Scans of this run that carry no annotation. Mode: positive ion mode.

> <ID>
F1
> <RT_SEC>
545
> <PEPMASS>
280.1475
79.052 = 11
91.056 = 10
93.071 = 20
95.086 = 14
97.029 = 54
105.071 = 49
107.085 = 72
111.045 = 38
119.087 = 65
120.092 = 15
121.063 = 20
121.100 = 8
123.079 = 18
131.086 = 10
133.065 = 34
135.080 = 27
143.085 = 17
147.081 = 100
148.086 = 14
149.097 = 12
151.076 = 31
156.096 = 10
157.103 = 18
165.089 = 14
171.080 = 9
171.115 = 43
172.119 = 11
185.097 = 19
189.125 = 23
199.111 = 82
200.110 = 16
203.103 = 12
217.123 = 55
227.106 = 26
245.116 = 48
263.124 = 15

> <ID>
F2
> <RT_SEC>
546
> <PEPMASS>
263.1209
69.033 = 9
79.055 = 16
81.069 = 11
91.054 = 26
93.070 = 20
95.049 = 9
95.086 = 16
97.028 = 44
105.070 = 69
107.085 = 35
111.044 = 33
117.071 = 9
119.085 = 77
120.091 = 13
121.065 = 13
123.080 = 21
129.070 = 11
131.085 = 9
133.064 = 29
134.072 = 10
135.081 = 26
142.077 = 8
143.085 = 23
146.072 = 12
147.080 = 100
148.086 = 18
151.075 = 12
156.094 = 17
157.101 = 18
171.116 = 34
181.102 = 10
184.088 = 10
185.095 = 12
199.112 = 42
217.123 = 8
227.106 = 11

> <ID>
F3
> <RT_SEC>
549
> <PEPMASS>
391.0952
330.082 = 11
331.084 = 4
358.067 = 11
376.083 = 29
377.084 = 5
391.099 = 100

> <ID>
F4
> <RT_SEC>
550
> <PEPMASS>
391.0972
71.056 = 4
109.068 = 3
129.074 = 3
177.050 = 3
302.076 = 6
303.095 = 3
330.071 = 8
331.076 = 6
358.062 = 11
359.065 = 3
361.066 = 5
375.079 = 4
376.084 = 26
377.082 = 7
378.139 = 3
391.102 = 100

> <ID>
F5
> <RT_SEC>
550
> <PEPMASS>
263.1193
67.054 = 8
69.033 = 8
79.055 = 18
81.070 = 10
91.054 = 28
93.070 = 23
95.085 = 19
97.028 = 51
105.070 = 77
107.086 = 35
111.044 = 30
111.080 = 9
119.085 = 77
120.091 = 14
121.065 = 12
123.080 = 27
129.070 = 11
133.065 = 30
134.071 = 9
135.081 = 29
137.058 = 8
143.085 = 25
147.081 = 100
148.086 = 18
151.076 = 17
156.093 = 18
157.100 = 19
159.080 = 8
171.117 = 35
181.100 = 8
184.088 = 10
185.095 = 12
199.112 = 44
200.114 = 8
217.120 = 13
227.108 = 11

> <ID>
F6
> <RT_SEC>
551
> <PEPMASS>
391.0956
302.072 = 11
330.077 = 49
331.068 = 12
358.070 = 25
359.106 = 12
361.059 = 12
375.079 = 12
376.077 = 100
377.085 = 24

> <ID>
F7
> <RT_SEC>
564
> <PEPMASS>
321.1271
91.054 = 17
97.029 = 100
105.071 = 46
107.083 = 24
118.079 = 15
119.083 = 38
121.064 = 25
131.088 = 13
133.067 = 18
135.080 = 27
137.056 = 25
141.068 = 16
143.082 = 17
145.067 = 28
145.094 = 17
146.072 = 78
147.079 = 28
149.059 = 15
154.076 = 14
157.102 = 16
159.115 = 22
163.075 = 40
164.085 = 30
165.091 = 29
169.104 = 45
171.114 = 17
173.098 = 16
187.112 = 30
188.115 = 14
197.096 = 58
199.115 = 18
215.105 = 37
225.091 = 28
243.103 = 35
244.105 = 13
261.107 = 16

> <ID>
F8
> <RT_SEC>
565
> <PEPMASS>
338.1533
81.069 = 11
97.028 = 89
105.071 = 28
107.085 = 18
117.070 = 18
118.075 = 14
119.086 = 34
121.064 = 13
133.066 = 20
135.080 = 20
137.060 = 27
143.085 = 16
145.063 = 17
146.073 = 72
147.079 = 39
149.060 = 28
156.093 = 14
159.081 = 15
159.118 = 22
163.075 = 58
164.080 = 53
165.090 = 41
169.100 = 33
171.120 = 19
187.121 = 11
197.094 = 82
198.101 = 12
199.112 = 26
201.089 = 13
215.108 = 75
216.130 = 11
225.092 = 27
243.101 = 100
244.105 = 17
261.110 = 82
279.120 = 14

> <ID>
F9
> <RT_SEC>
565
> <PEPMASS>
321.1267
69.032 = 14
79.053 = 13
91.054 = 17
93.070 = 14
97.029 = 100
105.070 = 36
107.085 = 15
117.068 = 20
118.076 = 29
119.086 = 41
121.065 = 15
131.087 = 14
133.066 = 18
135.080 = 25
137.060 = 21
143.086 = 21
145.065 = 32
145.100 = 19
146.072 = 66
147.079 = 20
149.059 = 21
159.081 = 23
159.116 = 20
163.074 = 45
164.084 = 34
165.092 = 32
169.101 = 63
171.115 = 20
173.096 = 17
187.112 = 26
197.096 = 68
199.110 = 16
215.106 = 54
225.090 = 26
243.101 = 43
261.110 = 20

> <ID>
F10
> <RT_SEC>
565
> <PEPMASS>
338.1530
69.032 = 11
93.070 = 10
97.029 = 100
105.069 = 27
118.074 = 13
119.085 = 25
121.065 = 25
133.061 = 17
135.083 = 13
137.060 = 39
145.064 = 18
146.073 = 58
147.078 = 20
149.059 = 27
159.081 = 22
159.115 = 18
163.076 = 54
164.082 = 44
165.090 = 49
169.101 = 38
171.114 = 26
173.096 = 11
181.101 = 16
183.079 = 12
187.109 = 44
197.097 = 69
198.095 = 11
199.110 = 23
201.088 = 11
215.107 = 71
216.111 = 11
225.090 = 29
243.099 = 86
244.103 = 13
261.113 = 57
279.120 = 17

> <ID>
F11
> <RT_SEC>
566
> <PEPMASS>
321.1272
91.054 = 11
93.072 = 11
97.028 = 100
105.069 = 26
107.085 = 13
117.071 = 10
118.077 = 20
119.085 = 33
121.064 = 19
131.085 = 12
133.065 = 14
135.081 = 19
137.059 = 13
143.086 = 17
145.065 = 25
145.100 = 13
146.072 = 61
147.079 = 15
149.059 = 16
157.099 = 10
159.079 = 15
159.115 = 19
163.076 = 34
164.082 = 27
165.089 = 25
169.102 = 47
171.116 = 13
173.096 = 10
187.111 = 26
197.097 = 52
198.098 = 13
199.111 = 11
215.107 = 46
225.090 = 17
243.101 = 31
261.113 = 18

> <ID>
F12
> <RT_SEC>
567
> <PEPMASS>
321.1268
79.053 = 13
91.053 = 14
93.070 = 15
97.029 = 100
105.070 = 35
107.085 = 14
117.069 = 17
118.077 = 20
119.085 = 34
121.065 = 15
131.086 = 15
133.064 = 20
135.080 = 27
137.060 = 16
143.084 = 19
145.065 = 24
146.072 = 70
147.078 = 18
149.059 = 19
157.101 = 12
159.081 = 16
159.116 = 23
163.076 = 36
164.083 = 30
165.091 = 29
169.101 = 51
171.115 = 15
173.097 = 13
187.111 = 23
197.096 = 58
198.100 = 14
199.109 = 13
215.107 = 44
225.094 = 20
243.101 = 36
261.112 = 16

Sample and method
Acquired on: micrOTOF-Q II
Preparation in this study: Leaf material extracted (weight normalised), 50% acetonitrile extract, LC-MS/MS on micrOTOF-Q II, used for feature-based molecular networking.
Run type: pooled QC
Data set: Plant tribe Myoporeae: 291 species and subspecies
